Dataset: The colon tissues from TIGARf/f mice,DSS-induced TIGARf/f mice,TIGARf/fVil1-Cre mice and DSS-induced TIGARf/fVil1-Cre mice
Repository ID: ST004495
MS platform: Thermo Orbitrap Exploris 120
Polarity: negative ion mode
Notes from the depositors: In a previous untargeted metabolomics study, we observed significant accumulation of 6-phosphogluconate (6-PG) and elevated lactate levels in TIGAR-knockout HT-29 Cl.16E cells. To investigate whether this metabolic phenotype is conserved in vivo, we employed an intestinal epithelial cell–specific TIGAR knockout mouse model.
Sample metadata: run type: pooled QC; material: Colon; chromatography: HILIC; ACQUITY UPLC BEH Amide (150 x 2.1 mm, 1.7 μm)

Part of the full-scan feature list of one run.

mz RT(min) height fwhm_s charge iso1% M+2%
431.028 3.29 3.6e5 3 - - -
281.934 3.29 3.6e5 4 - - -
164.018 3.29 3.1e5 3 - - -
737.015 3.29 2.2e5 2 - - -
449.951 3.29 2.0e5 2 - - -
137.007 3.29 2.0e5 3 - - -
800.001 3.29 1.7e5 2 - - -
444.980 3.29 1.7e5 2 - - -
283.929 3.29 1.6e5 3 - - -
278.959 3.29 1.0e6 4 - - -
421.935 3.29 8.7e5 2 - - -
546.989 3.29 6.9e5 2 - - -
298.882 3.29 6.8e5 2 - - -
79.957 3.29 6.0e5 3 - - -
255.912 3.29 5.8e5 3 - - -
296.885 3.29 5.5e5 3 - - -
323.982 3.29 5.5e5 4 - - -
422.932 3.29 5.3e5 2 - - -
300.880 3.29 4.7e5 2 - - -
326.957 3.29 4.6e5 4 - - -
548.985 3.29 4.2e5 2 - - -
547.988 3.29 4.1e5 2 - - -
699.059 3.29 3.8e5 2 - - -
442.984 3.29 3.5e5 3 - - -
295.883 3.29 3.5e5 3 - - -
263.970 3.29 3.1e5 4 - - -
677.076 3.29 3.1e5 2 - - -
406.984 3.29 2.9e5 3 - - -
290.891 3.29 2.5e5 3 - - -
164.015 3.29 2.4e5 3 - - -
635.985 3.29 2.2e5 3 - - -
302.878 3.29 1.9e5 2 - - -
424.932 3.29 1.8e5 2 - - -
224.871 3.29 1.8e5 8 - - -
443.982 3.29 1.7e5 3 - - -
698.972 3.29 1.6e5 3 - - -
161.914 3.29 1.6e5 3 - - -
509.989 3.29 1.5e5 3 - - -
592.992 3.29 1.5e5 2 - - -
364.999 3.30 1.0e6 3 1 8 15
318.908 3.30 8.4e5 3 - - -
403.010 3.30 6.2e5 4 - - -
279.957 3.30 6.1e5 3 - - -
434.003 3.30 5.4e5 3 - - -
254.915 3.30 5.4e5 3 - - -
529.017 3.30 5.3e5 2 1 18 -
425.012 3.30 4.9e5 3 - - -
721.041 3.30 4.7e5 2 1 30 20
427.986 3.30 4.6e5 3 - - -
296.963 3.30 3.4e5 4 - - -
320.905 3.30 3.2e5 2 - - -
613.994 3.30 3.1e5 2 - - -
715.025 3.30 3.0e5 2 - - -
551.007 3.30 3.0e5 2 - - -
518.981 3.30 2.7e5 3 - - -
292.887 3.30 2.5e5 3 - - -
468.129 3.30 2.2e5 2 - - -
154.875 3.30 2.2e5 3 - - -
346.924 3.30 2.1e5 3 - - -
136.892 3.30 2.1e5 3 - - -
262.905 3.30 1.9e5 3 - - -
260.908 3.30 1.8e5 3 - - -
491.962 3.30 1.8e5 3 - - -
284.953 3.30 1.7e5 3 - - -
378.966 3.30 1.7e5 5 - - -
485.945 3.30 1.4e5 3 - - -
280.954 3.30 5.3e5 3 - - -
222.974 3.30 5.2e5 4 - - -
344.929 3.30 4.9e5 3 - - -
620.011 3.30 4.9e5 3 - - -
317.910 3.30 4.5e5 3 - - -
220.985 3.30 4.4e5 3 - - -
173.832 3.30 3.3e5 23 - - -
256.911 3.30 3.1e5 4 - - -
308.983 3.30 3.0e5 3 - - -
310.979 3.30 2.7e5 3 - - -
319.906 3.30 2.6e5 4 - - -
125.892 3.30 2.4e5 9 - - -
222.874 3.30 2.3e5 5 - - -
327.025 3.30 2.3e5 4 - - -
513.032 3.30 2.1e5 3 - - -
485.014 3.30 2.1e5 4 - - -
298.960 3.30 1.7e5 3 - - -
338.980 3.30 1.6e5 3 - - -
171.885 3.31 1.1e6 9 - - -
192.856 3.31 6.6e5 27 - - -
146.863 3.31 5.9e5 23 - - -
165.837 3.31 5.8e5 36 - - -
173.882 3.31 4.2e5 7 - - -
153.982 3.31 3.0e5 7 - - -
185.000 3.31 2.1e5 4 - - -
213.883 3.31 1.9e5 9 - - -
491.034 3.31 1.5e5 3 - - -
144.866 3.31 8.1e5 25 - - -
201.848 3.31 5.8e5 27 - - -
214.783 3.31 2.8e5 23 - - -
216.781 3.31 2.4e5 22 - - -
405.985 3.31 2.2e5 5 - - -
218.778 3.31 1.5e5 22 - - -
212.786 3.31 1.4e5 21 - - -
